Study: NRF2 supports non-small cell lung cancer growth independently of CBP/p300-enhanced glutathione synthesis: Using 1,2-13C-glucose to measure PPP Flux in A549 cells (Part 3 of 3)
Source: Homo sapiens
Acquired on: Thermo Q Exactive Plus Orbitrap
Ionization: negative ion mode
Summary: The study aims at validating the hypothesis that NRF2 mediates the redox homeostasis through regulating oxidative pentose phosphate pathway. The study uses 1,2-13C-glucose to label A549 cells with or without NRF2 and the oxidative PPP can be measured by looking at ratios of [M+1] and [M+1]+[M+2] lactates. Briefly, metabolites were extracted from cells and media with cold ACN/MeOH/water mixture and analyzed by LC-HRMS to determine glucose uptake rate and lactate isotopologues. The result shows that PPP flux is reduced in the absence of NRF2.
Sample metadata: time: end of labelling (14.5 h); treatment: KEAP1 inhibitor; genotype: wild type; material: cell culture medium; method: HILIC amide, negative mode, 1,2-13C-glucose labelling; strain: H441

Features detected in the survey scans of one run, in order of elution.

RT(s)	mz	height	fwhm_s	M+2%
71	227.128	7.7e4	7	-
71	116.971	7.2e4	3	-
72	123.019	2.3e5	3	-
72	133.991	2.1e5	3	-
72	164.985	7.8e4	2	-
72	248.846	5.0e5	7	-
72	117.927	4.6e5	3	-
72	95.951	1.8e5	5	-
72	112.954	1.7e5	3	-
72	201.113	1.2e5	3	-
72	121.943	1.0e5	5	-
72	127.947	9.2e4	5	-
72	124.039	8.1e4	5	-
72	285.207	8.0e4	6	-
72	339.327	7.5e4	8	-
72	116.929	7.3e4	3	-
72	115.002	5.4e5	8	-
72	249.104	2.9e5	2	-
72	305.082	2.0e5	5	-
72	110.035	1.5e5	16	-
72	146.907	1.3e5	6	-
72	314.995	1.1e5	12	-
73	169.877	2.9e5	40	-
73	166.061	9.7e4	3	-
73	129.091	1.3e6	2	-
73	270.208	2.2e5	2	-
73	94.994	1.9e5	3	-
73	164.057	8.6e4	2	-
73	135.970	1.0e6	6	-
73	192.911	8.0e4	5	-
73	265.075	7.8e5	36	-
73	115.014	3.2e5	3	-
73	268.094	9.7e4	4	-
73	215.165	9.0e4	2	-
73	251.059	8.9e4	4	-
73	248.948	7.6e4	4	-
74	197.118	9.0e4	3	-
74	113.034	7.8e4	6	-
74	289.102	8.1e5	2	-
74	134.893	6.2e5	2	-
74	396.087	4.4e5	1	-
74	295.155	2.5e5	2	-
74	433.017	1.8e5	1	-
74	415.094	1.5e5	1	-
74	255.121	1.5e5	2	-
74	354.086	1.4e5	3	-
74	122.035	1.4e5	3	-
74	190.883	1.4e5	19	-
74	358.151	1.1e5	2	-
74	200.999	1.1e5	2	-
74	87.019	8.9e4	8	-
74	99.007	8.5e4	4	-
74	152.985	7.5e4	2	-
74	329.233	1.5e6	2	-
74	231.135	1.1e6	2	-
74	443.958	5.3e5	2	-
74	211.097	4.0e5	1	-
74	217.119	4.0e5	2	-
74	171.113	3.9e5	1	-
74	185.117	3.2e5	5	-
74	136.990	3.1e5	3	-
74	137.034	2.5e5	1	-
74	362.952	2.3e5	2	-
74	418.069	1.9e5	2	-
74	392.229	1.8e5	2	-
74	195.102	1.7e5	1	-
74	416.939	1.6e5	2	51
74	371.328	1.6e5	1	-
74	168.102	1.2e5	2	-
74	287.223	1.1e5	2	-
74	498.289	1.1e5	2	-
74	229.050	1.0e5	1	-
74	112.003	9.0e4	2	-
74	181.086	9.0e4	3	-
74	168.992	8.2e4	2	-
74	365.210	8.1e4	2	-
74	128.045	7.9e4	3	-
74	295.085	7.2e4	15	-
74	115.039	7.6e5	2	-
74	101.023	6.2e5	2	-
74	88.011	4.9e5	2	-
74	305.096	2.5e5	2	-
74	101.034	2.1e5	2	-
74	148.032	1.8e5	2	-
74	358.969	1.8e5	1	-
74	208.054	1.7e5	2	-
74	99.019	1.5e5	3	-
74	159.102	1.3e5	4	-
74	223.097	1.3e5	2	-
74	187.133	1.1e5	3	-
74	183.102	1.1e5	3	-
74	225.113	1.1e5	2	-
74	185.045	1.0e5	2	-
74	178.036	9.6e4	1	-
74	444.406	9.1e4	1	-
74	256.192	8.4e4	2	-
74	135.044	8.3e4	8	-
74	167.107	7.6e4	2	-
74	126.018	7.5e4	3	-
75	383.991	7.6e5	2	-
75	96.008	6.2e5	2	-
75	356.972	3.0e5	1	-
75	302.985	2.2e5	2	-
75	425.123	2.0e5	5	-
75	159.065	1.7e5	4	-
75	549.104	9.7e4	2	-
75	255.114	9.6e4	2	-
75	619.392	9.4e4	2	-
75	139.998	8.5e4	2	-
75	201.149	8.0e4	2	-
75	229.039	7.7e4	5	-
75	115.075	1.3e6	3	-
75	101.060	8.7e5	6	-
75	330.032	8.2e5	4	8
75	370.108	3.2e5	2	-
75	303.013	2.8e5	4	-
75	305.172	2.6e5	1	-
75	249.025	2.5e5	12	-
75	187.060	2.2e5	2	-
75	61.971	1.4e5	7	-
75	278.153	1.3e5	1	-
75	274.048	1.2e5	1	-
75	361.151	1.0e5	2	-
75	143.034	9.3e4	3	-
75	229.134	8.9e4	2	-
75	125.899	8.3e4	7	-
75	249.002	7.4e4	3	-
75	199.097	7.3e4	5	-
75	119.975	7.3e5	10	-
75	327.087	1.4e5	6	-
75	305.010	1.1e5	4	-
75	129.018	6.6e5	1	-
75	112.984	5.3e5	2	-
75	302.055	1.3e5	11	-
75	328.071	9.9e4	8	-
75	173.957	9.3e4	18	-
76	119.016	1.0e6	1	-
76	127.000	9.1e5	7	-
76	85.028	1.8e5	6	-
76	209.934	9.8e4	6	-
76	220.995	8.6e4	7	-
76	175.000	7.4e4	20	-
76	137.985	7.3e4	11	-
76	196.011	1.5e5	2	-
76	232.979	1.7e5	7	-
76	192.911	8.0e4	3	-
77	89.042	1.9e5	3	-
77	133.032	9.8e4	4	-
77	134.035	8.0e5	4	-
77	249.100	4.4e5	5	-
77	201.025	2.2e5	8	-
77	250.981	8.9e4	6	-
77	135.970	9.5e5	2	-
77	117.927	5.1e5	5	-
77	202.987	4.5e5	113	-
77	196.994	2.4e5	18	-
77	218.006	2.3e5	9	-
77	213.055	1.5e5	10	-
77	398.124	1.1e5	8	-
77	298.060	9.3e4	14	-
77	237.950	8.9e4	3	-
77	148.969	8.1e4	5	-
77	172.957	9.2e5	25	-
77	87.007	5.2e5	4	-
77	313.931	2.9e5	7	-
77	119.946	2.9e5	23	-
77	278.000	1.8e5	6	-
78	119.016	1.1e6	3	-
78	235.953	9.7e5	46	-
78	116.971	1.4e5	4	-
78	132.922	1.1e5	6	-
78	122.032	1.1e5	4	-
78	145.050	1.8e5	5	-
78	348.043	8.0e4	18	-
78	232.925	2.0e5	25	-
78	173.003	1.7e5	13	-
78	113.060	1.0e5	3	-
79	135.970	1.0e6	2	-
79	130.991	9.2e5	4	-
79	119.975	5.8e5	6	-
79	154.946	1.9e5	7	-
79	146.907	1.6e5	3	-
79	256.961	8.9e4	10	-
79	314.930	8.7e4	3	-
79	78.918	7.9e5	1	-
79	248.846	4.7e5	5	-
79	157.050	1.2e5	8	-
79	255.196	7.2e4	5	-
79	121.028	1.4e6	3	-
79	80.915	1.3e6	1	-
80	169.849	7.2e4	6	-
81	348.960	9.0e4	4	-
81	140.918	8.6e4	4	-
81	119.016	1.0e6	1	-
81	180.841	9.9e4	3	-
81	330.861	7.6e4	5	-
81	106.040	7.8e5	11	-
81	165.893	4.9e5	4	-
81	163.896	4.8e5	4	-
81	252.884	3.7e5	4	-
81	254.882	3.7e5	5	-
81	213.783	1.5e5	6	-
81	346.962	1.2e5	3	-
81	178.843	1.2e5	4	-
81	264.742	9.7e4	3	-
81	215.781	9.6e4	5	-
81	142.916	9.2e4	3	-
82	127.000	9.0e5	2	-
82	249.100	5.3e5	4	-
82	134.894	4.5e5	25	-
82	213.825	3.0e5	6	-
82	211.826	2.0e5	7	-
82	266.741	1.6e5	4	-
82	257.733	1.5e5	3	-
82	268.740	1.4e5	4	-
82	259.731	1.2e5	4	-
82	178.814	1.1e5	5	-
82	248.948	1.0e5	4	-
82	211.786	9.3e4	4	-
82	332.859	8.4e4	5	-
82	438.794	1.5e5	7	-
82	62.003	1.3e5	5	-
82	398.034	9.6e4	4	-
82	390.821	8.0e4	4	-
82	392.819	1.0e5	3	-
82	301.889	8.2e4	5	-
83	119.016	1.0e6	3	-
83	60.019	2.2e5	3	-
83	167.851	7.4e4	5	-
83	179.037	7.8e5	113	-
83	436.795	2.9e5	7	-
83	135.970	1.1e6	7	-
83	215.824	2.0e5	6	-
83	116.971	1.2e5	8	-
83	299.006	8.2e4	11	-
83	292.946	8.2e4	20	-
83	61.989	7.3e4	1	-
83	101.034	1.2e5	6	-
84	248.846	5.4e5	4	-
84	228.160	1.7e5	10	-
84	82.029	1.6e5	20	-
85	248.984	7.3e5	91	-
85	142.019	3.1e5	62	-
85	434.797	1.7e5	8	-
85	122.024	1.3e5	9	-
85	227.092	1.0e5	5	-
85	346.260	7.9e4	13	-
85	119.016	1.0e6	1	-
85	248.986	7.8e5	147	-
85	248.998	1.3e5	5	-
85	339.200	9.3e4	12	-
85	249.970	8.1e5	141	-
85	248.960	7.6e5	147	-
85	281.983	9.8e4	18	-
85	137.966	7.9e4	21	-
86	117.927	5.8e5	9	-
86	249.100	5.6e5	4	-
86	157.970	8.8e4	11	-
86	143.107	4.3e5	100	-
86	100.003	3.5e5	16	-
86	266.078	7.7e4	8	-
86	143.990	1.3e5	9	-
87	127.000	1.0e6	16	-
87	122.035	8.8e4	2	-
87	200.023	8.0e4	8	-
87	147.945	7.2e4	17	-
87	119.016	1.0e6	5	-
87	72.992	6.1e5	15	-
87	248.948	1.2e5	7	-
87	130.991	9.3e5	9	-
87	248.956	3.3e5	84	-
87	112.998	1.1e5	7	-
87	248.994	1.7e5	33	-
88	248.846	5.3e5	7	-
88	145.086	9.2e4	12	-
88	208.072	7.4e4	3	-
88	106.040	6.3e5	9	-
88	337.236	8.5e4	10	-
88	301.051	7.5e4	19	-
88	124.000	2.3e5	68	-
88	134.046	1.8e5	28	-
88	134.864	1.0e5	9	-
89	116.971	1.1e5	2	-
89	168.998	3.2e5	9	-
89	349.251	6.1e5	11	-
89	229.020	1.1e5	9	-
89	130.991	9.1e5	4	-
89	62.003	1.2e5	3	-
89	61.989	9.2e4	3	-
90	135.970	1.0e6	2	-
90	62.243	3.0e5	151	-
90	95.980	9.0e4	4	-
90	262.989	9.0e4	42	-
90	379.252	7.2e4	15	-
90	249.096	2.7e5	2	-
90	371.255	1.9e5	12	-
91	190.883	1.3e5	37	-
91	116.971	1.0e5	2	-
92	155.070	4.0e5	10	-
92	157.005	8.4e4	18	-
92	249.100	5.3e5	4	-
92	248.952	1.5e5	86	-
92	111.080	1.4e5	8	-
92	109.039	3.9e5	21	-
93	248.948	1.1e5	5	-
93	210.025	1.5e5	6	-
93	183.006	2.7e5	7	-
93	137.023	8.7e4	4	-
93	147.962	7.8e4	15	-
94	147.029	2.3e5	7	-
94	248.998	9.6e4	9	-
94	176.038	9.0e4	11	-
94	136.862	7.9e4	3	-
94	248.944	7.7e4	4	-
94	207.050	2.7e5	6	-
94	267.047	1.7e5	15	-
94	135.970	1.1e6	3	-
94	248.846	5.4e5	9	-
95	84.008	2.6e5	6	-
95	180.041	7.6e4	6	-
95	209.045	2.5e5	8	-
95	101.980	1.1e5	5	-
95	249.102	4.9e5	3	-
96	129.018	1.4e5	12	-
96	185.003	1.1e5	7	-
96	138.030	8.8e4	19	-
96	75.007	3.8e5	29	-
96	135.970	1.0e6	3	-
96	87.007	4.5e5	2	-
96	89.014	2.3e5	1	-
97	119.016	8.8e5	2	-
97	223.019	1.4e5	43	-
97	146.907	1.4e5	14	-
97	148.969	8.8e4	28	-
97	198.034	8.4e4	9	-
98	111.019	2.2e5	5	-
98	117.018	1.7e5	25	-
98	434.251	1.3e5	2	-
98	185.081	8.3e4	11	-
98	369.097	8.3e4	9	-
98	142.040	7.5e4	4	-
98	177.040	2.1e5	12	-
98	192.883	1.2e5	8	-
98	248.948	1.0e5	16	-
98	266.078	8.5e4	3	-
98	257.939	7.2e4	14	-
98	175.107	9.6e4	8	-
99	135.970	9.5e5	1	-
99	119.016	9.1e5	2	-
99	89.014	8.2e5	2	-
99	249.096	3.7e5	5	-
99	88.003	7.2e4	11	-
99	265.148	8.3e4	11	-
99	143.020	7.3e4	22	-
100	279.160	2.5e5	9	-
100	87.007	1.2e6	3	-
100	119.016	9.7e5	4	-
100	89.014	8.0e5	3	-
100	158.005	7.3e4	2	-
100	381.882	5.0e5	36	-
100	172.021	1.6e5	5	-
100	298.060	9.0e4	11	-
100	174.996	1.7e5	6	-
100	248.933	7.3e4	2	-
101	240.028	7.8e4	13	-
101	87.007	1.2e6	4	-
101	101.023	8.2e5	6	-
101	184.084	1.5e5	11	-
101	270.073	1.1e5	5	-
101	216.027	7.9e4	6	-
101	222.058	7.4e4	6	-
102	130.991	9.0e5	2	-
102	220.060	2.2e5	10	-
102	214.144	1.9e5	7	-
102	147.962	7.9e4	4	-
102	132.037	8.8e5	5	-
102	192.066	6.0e5	8	-
102	217.020	3.9e5	15	-
102	72.992	2.8e5	9	-
102	90.026	2.2e5	5	-
102	118.021	2.0e5	15	-
102	135.970	1.0e6	2	-
102	88.011	6.4e5	17	-
102	89.020	1.3e5	9	-
102	241.108	1.3e5	7	-
102	128.034	1.2e5	8	-
102	249.003	1.1e5	5	-
103	215.023	1.1e6	16	-
103	132.037	8.4e5	6	-
103	249.099	5.4e5	12	-
103	255.047	7.6e4	8	-
103	150.048	4.7e5	16	-
103	239.068	2.4e5	16	-
104	72.016	1.6e5	15	-
105	94.979	1.3e6	6	-
105	251.059	8.4e4	21	-
105	130.991	9.6e5	3	-
105	71.013	2.9e5	20	-
105	90.026	2.6e5	10	-
105	135.970	1.0e6	3	-
